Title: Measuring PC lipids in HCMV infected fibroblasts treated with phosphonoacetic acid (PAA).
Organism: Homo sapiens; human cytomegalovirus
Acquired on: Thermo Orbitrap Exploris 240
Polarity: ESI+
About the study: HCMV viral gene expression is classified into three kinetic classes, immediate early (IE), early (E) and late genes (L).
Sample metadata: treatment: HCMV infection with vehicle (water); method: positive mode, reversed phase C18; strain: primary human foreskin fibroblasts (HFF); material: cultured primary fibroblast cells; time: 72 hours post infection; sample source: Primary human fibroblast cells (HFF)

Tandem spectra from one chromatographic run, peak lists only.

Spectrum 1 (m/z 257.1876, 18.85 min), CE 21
257.1875 100; 195.0129 2; 196.0056 1; 171.1510 1; 235.1319 1; 223.8463 1

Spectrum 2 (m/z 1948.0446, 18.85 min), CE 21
555.0378 100; 1918.4611 98; 1875.0276 96; 194.6993 90; 347.0117 88; 221.5747 85; 340.2041 84; 1407.5284 80; 151.2315 74; 164.9441 72

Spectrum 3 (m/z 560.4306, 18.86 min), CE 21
170.1537 100; 206.9385 60; 64.9776 58; 70.9620 56; 85.9900 54; 70.8908 48; 63.0773 42

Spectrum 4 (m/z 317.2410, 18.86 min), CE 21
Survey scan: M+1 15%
102.1277 100; 307.9703 6; 82.0728 6; 269.8622 6; 112.1163 6; 121.1263 6; 136.1810 5

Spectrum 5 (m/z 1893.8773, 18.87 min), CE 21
202.0888 100; 1739.8461 64; 469.9069 59; 1130.0806 59; 397.7350 58; 1818.5212 57; 173.0063 55; 220.0809 55; 157.0622 54; 206.8523 54

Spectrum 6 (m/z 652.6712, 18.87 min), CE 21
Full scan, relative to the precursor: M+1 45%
88.1120 100; 652.6711 34; 481.0062 6; 142.8903 6; 328.8877 5

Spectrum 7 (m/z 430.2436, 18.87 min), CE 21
430.2432 100; 158.9641 92; 60.0808 36; 64.9774 14; 98.9841 11; 89.8818 11; 273.9074 10; 180.8265 10; 224.8055 9

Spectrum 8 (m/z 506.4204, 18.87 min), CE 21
104.0244 100; 141.0112 80; 117.1561 79; 343.6538 79; 116.1067 78; 343.0518 76

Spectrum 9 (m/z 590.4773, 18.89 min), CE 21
102.1276 100; 497.6639 17; 206.2015 16; 322.0518 16; 200.1419 15; 396.6866 14

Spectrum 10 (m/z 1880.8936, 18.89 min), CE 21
631.6565 100; 1669.0427 100; 172.5945 98; 352.9841 94; 209.7067 92; 171.3712 92; 1596.9595 91; 180.2333 88

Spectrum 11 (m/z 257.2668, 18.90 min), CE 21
257.2668 100; 195.0128 3; 196.0059 1; 167.0974 1; 120.0657 1; 112.8517 1; 119.8536 1

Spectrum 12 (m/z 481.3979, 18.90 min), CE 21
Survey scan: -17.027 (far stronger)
363.7904 100; 422.8395 60; 381.8005 38; 318.7920 17; 319.7997 8; 184.8622 7; 386.1470 7; 430.6974 7

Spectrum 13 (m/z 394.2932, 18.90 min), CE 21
209.1176 100; 150.0267 62; 149.0238 52; 381.8436 40; 235.0577 40; 292.1403 35; 122.9268 33

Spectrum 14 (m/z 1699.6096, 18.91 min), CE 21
1460.1321 100; 1527.0524 90; 427.4587 84; 464.3339 80; 453.2251 79

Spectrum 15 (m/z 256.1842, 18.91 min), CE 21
256.1840 100; 194.0092 4; 125.1073 1; 157.0792 1

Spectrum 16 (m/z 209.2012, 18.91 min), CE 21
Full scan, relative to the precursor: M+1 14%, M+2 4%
209.2011 100; 149.0234 4; 167.0338 1

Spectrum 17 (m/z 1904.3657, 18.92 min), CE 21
718.2284 100; 166.2936 97; 334.8528 91; 757.0408 87; 310.3394 86; 292.9423 85; 981.9770 83; 915.3499 82; 317.6465 82; 440.2061 78

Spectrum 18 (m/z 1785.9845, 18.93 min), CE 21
976.4078 100; 1571.0814 93; 738.4108 85; 544.6664 82; 306.9921 81; 643.1359 80; 182.1632 79; 733.2685 77

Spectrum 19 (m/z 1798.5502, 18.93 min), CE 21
1283.3282 100; 864.5798 83; 519.2742 81; 1284.2708 80; 154.8512 72; 450.3302 72

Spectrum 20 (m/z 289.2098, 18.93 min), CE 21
88.1121 100; 75.0083 12; 147.0200 11; 68.0737 10; 80.0614 10; 50.9332 10; 62.0341 10; 174.1749 10; 123.0506 10; 73.0515 9

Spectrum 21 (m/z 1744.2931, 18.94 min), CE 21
172.9927 100; 520.6130 99; 643.5370 97; 163.5282 96; 1586.2124 96; 333.7983 95; 167.3259 89; 202.8553 88; 635.5079 85; 349.5156 84

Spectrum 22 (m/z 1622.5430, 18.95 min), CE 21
1384.7422 100; 568.5643 95; 427.8055 88; 663.0095 88; 262.1761 85; 399.5625 83; 164.8562 81; 544.5011 80; 793.8964 80; 859.7333 79

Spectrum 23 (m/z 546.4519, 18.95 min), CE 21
156.1384 100; 329.1496 37; 431.2847 31; 356.9061 30; 304.1930 30; 421.0163 29; 356.2068 28

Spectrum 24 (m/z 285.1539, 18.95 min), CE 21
285.1536 100; 243.1070 82; 201.0603 45; 159.0132 37; 116.9661 28; 241.0912 21; 243.1222 12; 195.7663 12; 103.9396 9; 219.2596 9

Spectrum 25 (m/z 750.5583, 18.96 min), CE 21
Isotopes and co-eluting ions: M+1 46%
88.1120 100; 750.5579 58

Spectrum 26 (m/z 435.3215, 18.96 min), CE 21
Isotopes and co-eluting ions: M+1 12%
435.3249 100; 162.0152 33; 72.9029 28; 73.0848 24

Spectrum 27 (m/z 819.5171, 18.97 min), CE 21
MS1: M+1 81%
156.1750 100; 387.9859 64; 399.6737 55; 386.2206 52

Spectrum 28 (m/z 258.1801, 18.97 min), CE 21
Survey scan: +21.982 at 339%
258.1790 100; 196.0045 6; 73.0860 3

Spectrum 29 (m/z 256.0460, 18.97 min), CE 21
256.0459 100; 194.0093 56; 125.1072 12; 157.0796 9; 174.1061 8

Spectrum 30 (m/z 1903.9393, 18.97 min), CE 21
1437.1497 100; 1451.6536 86; 357.2143 82; 1831.0476 80; 320.5486 78; 948.6558 78; 336.7203 75

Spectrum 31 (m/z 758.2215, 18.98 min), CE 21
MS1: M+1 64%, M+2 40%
758.2221 100; 299.0618 29; 359.0281 16; 281.0508 16; 429.0884 15; 415.0360 15; 149.0449 11; 503.1071 9; 221.0842 8; 355.0692 8

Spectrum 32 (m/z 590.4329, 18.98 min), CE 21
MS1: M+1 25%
102.1278 100; 590.4310 28; 432.8452 15; 232.9630 13; 131.9490 13; 190.0397 13; 527.3802 12; 222.0717 12

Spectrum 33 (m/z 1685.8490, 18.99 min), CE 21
367.8246 100; 1044.5587 94; 721.8874 92; 402.0261 90; 1618.9008 89; 1595.2448 88; 716.8571 88; 928.3240 87; 1399.6876 84; 373.2816 80

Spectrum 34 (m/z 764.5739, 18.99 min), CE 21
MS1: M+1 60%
102.1276 100; 764.5734 35

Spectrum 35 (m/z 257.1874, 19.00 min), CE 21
257.1875 100; 195.0123 2; 196.0050 2; 110.9719 1; 81.0614 1

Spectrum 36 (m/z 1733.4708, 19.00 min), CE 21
227.1346 100; 296.4178 93; 806.7291 90; 358.5160 86; 171.8155 81; 187.2739 79; 498.5923 78

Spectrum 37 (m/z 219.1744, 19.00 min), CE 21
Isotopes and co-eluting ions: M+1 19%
219.1742 100; 202.0652 4; 114.1206 3; 48.9266 2

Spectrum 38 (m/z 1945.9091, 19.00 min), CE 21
153.2579 100; 387.8994 90; 396.2173 88; 521.6593 82; 255.0331 81; 497.6959 80; 1237.4410 80; 324.7005 79

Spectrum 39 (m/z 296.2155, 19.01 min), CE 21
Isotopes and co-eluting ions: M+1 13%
296.2155 100; 207.1856 45; 125.1073 21

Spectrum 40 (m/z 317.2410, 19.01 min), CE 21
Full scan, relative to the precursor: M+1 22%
102.1277 100; 169.1777 7; 132.9903 7; 97.0513 7

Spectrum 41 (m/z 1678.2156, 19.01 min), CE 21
447.4306 100; 548.7617 99; 657.3712 96

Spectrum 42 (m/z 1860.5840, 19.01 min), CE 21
1546.9519 100; 1793.0848 99; 855.1685 92; 1425.5439 91; 1588.0302 89; 736.7357 87; 172.5462 87; 584.0808 86; 862.1230 85; 270.1196 85

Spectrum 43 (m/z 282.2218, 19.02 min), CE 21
282.2217 100; 82.0350 4; 104.1190 4

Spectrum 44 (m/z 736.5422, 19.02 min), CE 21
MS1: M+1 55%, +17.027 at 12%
736.5430 100; 607.3907 12; 663.4526 10; 495.2674 6; 551.3279 6; 530.8286 3; 264.0586 3; 182.9232 3

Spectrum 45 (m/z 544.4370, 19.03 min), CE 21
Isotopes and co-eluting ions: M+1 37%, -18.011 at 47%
227.0845 100; 358.9791 81; 511.3497 69; 140.1448 58; 80.8811 58; 243.8548 58; 128.1021 57; 311.2924 56; 143.1582 55; 152.1895 55

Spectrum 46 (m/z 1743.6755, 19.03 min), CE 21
1650.5247 100; 449.0220 94; 180.5331 91; 697.5769 83; 994.2687 83; 603.6873 82; 151.3471 76

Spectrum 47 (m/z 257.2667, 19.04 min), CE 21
257.2668 100; 195.0122 3; 196.0055 2; 242.9999 1; 84.0769 1

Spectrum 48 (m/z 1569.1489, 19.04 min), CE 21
768.1402 100; 190.1222 89; 309.5228 85; 1048.3815 84; 564.2617 79; 474.0830 77; 852.7979 76; 254.1729 76; 220.5280 75; 513.0220 74

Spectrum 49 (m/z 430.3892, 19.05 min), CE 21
158.9639 100; 60.0808 31; 64.9775 24; 360.0297 11; 87.9216 9; 101.9847 8; 177.9485 7

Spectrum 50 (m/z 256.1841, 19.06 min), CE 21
256.1840 100; 194.0092 4; 125.1072 1

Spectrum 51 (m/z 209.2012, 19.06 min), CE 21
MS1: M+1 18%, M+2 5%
209.2009 100; 149.0232 3; 167.0338 1

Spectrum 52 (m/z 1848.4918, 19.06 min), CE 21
1104.1108 100; 1086.5641 97; 642.5891 87; 186.5387 86; 353.4923 85; 317.3724 83; 284.3215 80; 372.8148 79; 280.7849 78

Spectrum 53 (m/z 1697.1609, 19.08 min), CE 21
1232.8894 100; 943.2382 98; 1309.7147 94; 321.9370 87; 908.6041 83; 151.1696 76; 189.9391 72

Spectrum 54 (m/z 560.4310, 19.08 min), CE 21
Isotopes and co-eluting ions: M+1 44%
170.1544 100; 394.8036 50; 106.0342 46; 158.9642 46; 140.0029 44; 384.3375 41

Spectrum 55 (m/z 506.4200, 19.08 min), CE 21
116.1068 100; 379.2821 60; 498.2895 57; 73.0747 50

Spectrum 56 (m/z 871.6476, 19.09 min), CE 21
209.2013 100; 166.1440 18; 374.3744 17; 103.9548 15; 552.7082 15; 255.2192 15; 219.9687 14

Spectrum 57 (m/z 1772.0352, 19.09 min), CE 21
1484.6703 100; 392.4272 96; 549.8972 86; 229.0824 84; 990.3073 83; 725.2281 81; 154.5469 79; 170.9388 74

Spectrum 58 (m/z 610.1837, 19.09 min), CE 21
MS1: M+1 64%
610.1841 100; 355.0694 78; 537.5338 20; 221.0847 19; 381.2581 13; 497.2685 13; 469.8406 12; 78.9202 12; 553.3377 11

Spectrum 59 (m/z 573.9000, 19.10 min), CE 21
416.1345 100; 104.8720 85; 237.8903 84; 387.6737 82; 148.0597 80

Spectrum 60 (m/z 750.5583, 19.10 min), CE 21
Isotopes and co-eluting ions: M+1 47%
88.1120 100; 750.5585 53

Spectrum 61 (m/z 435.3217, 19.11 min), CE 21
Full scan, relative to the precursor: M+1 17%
435.3242 100; 220.0122 33; 64.9774 32; 367.3652 28; 103.8582 27; 75.0123 27; 135.8704 24

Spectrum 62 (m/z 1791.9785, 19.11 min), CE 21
701.2556 100; 617.3565 88; 977.0463 79; 374.4533 77; 168.8200 76

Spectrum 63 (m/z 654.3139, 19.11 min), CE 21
88.1120 100; 440.5738 16; 135.5829 16; 603.7153 15; 333.4469 15; 486.2093 14; 101.3813 14

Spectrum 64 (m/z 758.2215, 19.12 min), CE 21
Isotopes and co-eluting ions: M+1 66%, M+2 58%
758.2214 100; 299.0620 24; 281.0508 16; 415.0346 15; 359.0287 13; 429.0877 11; 355.0696 11; 149.0451 10; 503.1066 10; 341.0188 9

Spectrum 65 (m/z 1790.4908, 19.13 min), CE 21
1263.2686 100; 368.7049 96; 277.7133 95; 215.9804 92; 1403.5610 89; 534.7209 89; 1746.3389 88; 934.2819 88; 422.4738 81; 311.5547 80

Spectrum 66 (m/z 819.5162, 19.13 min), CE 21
156.1750 100; 660.8504 85; 206.2193 83; 369.2621 70; 138.9484 69; 103.8505 68; 155.9430 63

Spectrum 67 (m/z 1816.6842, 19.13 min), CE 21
271.4055 100; 1488.6069 100; 581.0001 90; 1654.3281 90; 648.1362 87; 455.1751 84; 1063.7136 83; 1162.5134 82; 555.7543 78; 237.8586 74

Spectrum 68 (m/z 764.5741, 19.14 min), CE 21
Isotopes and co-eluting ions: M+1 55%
102.1277 100; 764.5740 32

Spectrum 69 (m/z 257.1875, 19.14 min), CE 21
257.1875 100; 195.0129 2; 196.0052 1; 58.9675 1; 89.9305 1; 141.8325 1; 121.9939 1; 134.1319 1; 192.8513 1; 92.0055 1

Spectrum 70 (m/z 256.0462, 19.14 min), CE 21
256.0460 100; 194.0090 62; 125.1072 10

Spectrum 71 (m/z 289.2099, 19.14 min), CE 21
88.1120 100; 77.8877 10; 62.8923 10; 202.9248 8

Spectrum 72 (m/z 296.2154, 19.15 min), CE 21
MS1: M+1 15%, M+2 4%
296.2155 100; 207.1856 47; 125.1073 20

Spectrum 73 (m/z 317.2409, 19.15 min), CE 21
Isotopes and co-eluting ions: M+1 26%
102.1276 100; 238.9941 8; 115.0231 8; 197.1885 8; 73.8824 7; 270.0000 7; 75.8809 6

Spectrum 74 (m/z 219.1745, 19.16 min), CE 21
219.1742 100; 203.1416 3; 177.0906 2; 72.9422 2; 78.0879 2; 134.9791 2

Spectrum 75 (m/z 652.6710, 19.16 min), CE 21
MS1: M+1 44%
88.1121 100; 652.6717 28; 565.5691 10; 155.1086 8; 334.6711 7; 264.3152 6; 403.9080 6; 260.1164 6; 312.9484 6; 143.1224 6

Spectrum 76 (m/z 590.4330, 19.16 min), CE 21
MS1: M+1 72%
102.1277 100; 590.4327 48; 223.8814 20; 95.0346 15; 118.1061 15; 63.9629 14

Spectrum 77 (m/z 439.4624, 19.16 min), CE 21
64.9774 100; 64.0751 83; 312.9374 82; 171.9657 76; 183.9957 70

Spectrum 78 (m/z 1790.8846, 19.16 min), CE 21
1302.3430 100; 768.2397 91; 807.1112 90; 503.1127 88; 455.0907 85; 209.7906 83; 289.5548 83; 318.6073 81; 295.5705 79; 168.4478 77

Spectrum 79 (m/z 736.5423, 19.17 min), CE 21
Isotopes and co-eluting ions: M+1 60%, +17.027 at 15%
736.5422 100; 607.3901 11; 663.4515 11; 551.3293 6; 495.2633 4; 682.8626 3; 705.6788 3; 191.9746 3; 381.1897 3; 270.0750 3

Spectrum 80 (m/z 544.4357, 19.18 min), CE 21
167.9934 100; 224.0199 84; 141.9323 82; 69.0250 70; 449.1976 68; 391.2272 64

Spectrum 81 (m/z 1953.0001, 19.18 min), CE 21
254.9350 100; 639.9147 98

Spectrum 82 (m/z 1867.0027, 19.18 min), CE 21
1704.2850 100; 1441.7766 88; 727.6414 87; 695.9812 82; 1228.5262 76; 362.1528 74; 178.8213 73; 194.8193 73; 1804.6288 73; 159.0953 66

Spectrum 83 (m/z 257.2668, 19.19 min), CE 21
257.2668 100; 195.0123 2; 196.0056 2; 130.9817 2; 110.8458 1; 55.0573 1; 55.0363 1; 86.1101 1; 142.1276 1

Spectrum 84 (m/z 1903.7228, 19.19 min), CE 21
1639.6476 100; 1689.5850 84; 379.7629 84; 442.5494 80; 1602.7201 80; 281.0174 80; 1300.9108 80; 346.8815 78; 536.1680 78; 410.9499 76

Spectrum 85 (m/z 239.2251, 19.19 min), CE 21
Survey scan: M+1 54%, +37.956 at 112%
102.1277 100; 202.0658 14; 54.0062 7; 179.1851 7

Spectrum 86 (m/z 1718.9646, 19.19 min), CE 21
1178.1323 100; 575.6161 96; 1391.0461 94; 357.4640 85; 397.3311 82; 1612.8964 80; 396.8008 79; 207.7086 78; 257.4439 77

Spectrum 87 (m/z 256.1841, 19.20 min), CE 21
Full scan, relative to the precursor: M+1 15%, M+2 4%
256.1840 100; 194.0093 4; 125.1074 1

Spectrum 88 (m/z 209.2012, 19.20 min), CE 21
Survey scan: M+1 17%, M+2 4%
209.2010 100; 149.0233 4; 167.0339 1; 127.1229 1

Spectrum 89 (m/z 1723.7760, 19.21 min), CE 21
1487.4807 100; 171.5758 94; 1488.0925 93; 169.9530 91; 1697.0308 89; 499.1280 88; 353.8223 86; 425.3172 85; 163.2645 85; 173.5114 84

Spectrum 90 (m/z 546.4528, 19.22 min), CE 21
156.1383 100; 202.0658 55; 98.8989 36; 158.9641 34; 280.0907 33; 248.1008 30; 536.9530 30; 488.0095 29; 539.3642 29; 507.0543 28

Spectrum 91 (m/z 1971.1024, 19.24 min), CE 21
1923.4709 100; 1295.7317 99; 702.7715 82; 269.4304 76; 199.0484 75; 202.9520 75; 178.4400 73; 292.0091 71; 323.3225 70

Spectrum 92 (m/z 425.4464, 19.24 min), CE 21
365.7906 100; 88.1124 69; 360.9771 66; 329.3261 58; 217.9539 58; 230.9966 56; 114.1035 54

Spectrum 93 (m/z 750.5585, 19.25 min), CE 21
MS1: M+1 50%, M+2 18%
88.1120 100; 750.5582 58

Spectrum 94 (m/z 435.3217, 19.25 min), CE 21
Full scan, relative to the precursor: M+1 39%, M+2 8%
435.3258 100; 64.9774 27; 158.1657 27; 389.7740 22

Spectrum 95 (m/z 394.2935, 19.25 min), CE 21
394.2959 100; 149.0229 71; 151.0290 68; 209.1180 66; 65.9183 58; 372.0165 52; 109.0687 52; 113.0599 47

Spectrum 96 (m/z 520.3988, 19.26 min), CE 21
140.1089 100; 104.9426 99; 98.9849 86; 411.9854 82; 216.1874 78

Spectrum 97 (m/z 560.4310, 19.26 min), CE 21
170.1542 100; 158.9644 65; 76.0685 46; 174.0565 46; 269.0862 46

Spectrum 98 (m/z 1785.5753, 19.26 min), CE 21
669.8789 100; 158.5430 90; 603.7835 89; 460.7237 85; 353.0518 81; 294.1500 78; 442.1699 78; 320.2457 76; 189.6893 75

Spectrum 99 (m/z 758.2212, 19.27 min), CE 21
758.2206 100; 299.0615 32; 429.0870 18; 415.0376 15; 281.0499 15; 359.0296 15; 355.0702 14; 503.1067 11; 341.0181 9; 149.0448 9

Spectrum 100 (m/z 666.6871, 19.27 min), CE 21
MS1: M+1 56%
102.1277 100; 666.6865 27; 565.5685 9; 196.8644 6; 498.2732 6; 610.3949 6; 102.1051 5; 168.9996 5; 131.0337 5; 388.3535 5

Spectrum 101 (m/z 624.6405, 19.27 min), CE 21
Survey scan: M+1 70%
88.1121 100; 513.2556 40; 202.0887 30; 89.1156 21; 566.5664 17; 239.0945 17; 102.9578 17; 446.2580 16; 264.8674 16; 474.0568 15

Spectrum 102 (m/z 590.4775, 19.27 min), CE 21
102.1277 100; 92.8795 18; 199.8929 18; 343.8118 18; 160.7964 17; 334.9196 17; 264.9290 17; 100.9102 17; 185.8896 15; 177.9016 15

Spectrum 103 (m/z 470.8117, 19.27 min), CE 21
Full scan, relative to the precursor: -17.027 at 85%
408.7862 100; 81.3980 80; 79.7298 79; 401.1216 77; 62.0914 77; 56.6362 75; 277.5839 75; 435.5422 74; 96.7803 73; 91.4700 73

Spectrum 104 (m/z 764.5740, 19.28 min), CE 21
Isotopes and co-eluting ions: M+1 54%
102.1277 100; 764.5740 36

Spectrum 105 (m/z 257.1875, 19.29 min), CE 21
257.1874 100; 195.0126 3; 196.0051 2; 236.8491 1

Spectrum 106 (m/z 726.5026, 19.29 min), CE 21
102.1278 100; 600.0339 16; 473.9441 15; 235.1041 15; 235.8542 14; 95.9246 14

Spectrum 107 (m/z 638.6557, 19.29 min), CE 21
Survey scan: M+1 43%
102.1276 100; 103.1311 22; 624.8627 18; 551.2533 16; 562.6207 15; 177.9367 15; 271.2850 15; 375.2070 14; 300.3091 14

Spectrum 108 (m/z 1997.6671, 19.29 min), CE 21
585.1930 100; 209.0311 98; 158.6947 91; 217.0356 89; 431.6981 87; 173.6871 87; 252.1613 86; 317.8955 83; 186.6212 83; 275.1842 81

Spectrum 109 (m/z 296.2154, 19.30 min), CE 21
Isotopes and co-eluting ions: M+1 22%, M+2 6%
296.2154 100; 207.1855 44; 125.1073 20

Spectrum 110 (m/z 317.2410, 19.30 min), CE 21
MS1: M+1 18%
102.1276 100; 62.9426 9; 255.7370 9; 210.2282 8; 312.3574 8

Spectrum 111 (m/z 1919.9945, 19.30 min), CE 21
1218.0919 100; 1637.5277 98; 507.1942 95; 1789.5708 93; 1433.3910 79; 270.7129 76

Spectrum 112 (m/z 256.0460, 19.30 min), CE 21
256.0461 100; 194.0092 58; 125.1072 9

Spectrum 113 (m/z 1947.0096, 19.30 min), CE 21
1768.6641 100; 1777.3374 95; 348.4376 88; 771.4481 86; 474.7811 78

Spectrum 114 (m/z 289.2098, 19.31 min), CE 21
88.1121 100; 171.0840 10; 237.9141 10; 131.1587 9; 101.9247 9

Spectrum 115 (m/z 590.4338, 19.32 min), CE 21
102.1276 100; 590.4288 22; 330.8424 21; 239.8704 14; 447.4450 14; 427.7874 13; 160.9567 13; 138.9955 12; 309.1239 12; 166.0467 12

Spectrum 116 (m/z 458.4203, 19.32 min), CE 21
396.8992 100; 124.1139 97; 71.8118 97; 135.3347 89; 132.7746 88; 138.4314 87; 67.1483 83

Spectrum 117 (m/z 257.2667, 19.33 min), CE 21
257.2668 100; 195.0125 2; 196.0058 2; 192.9229 1; 204.7948 1; 184.8350 1; 207.8387 1; 171.7998 1

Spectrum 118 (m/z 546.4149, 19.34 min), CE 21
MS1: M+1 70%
156.1385 100; 90.9288 37; 198.8014 36; 86.9661 31
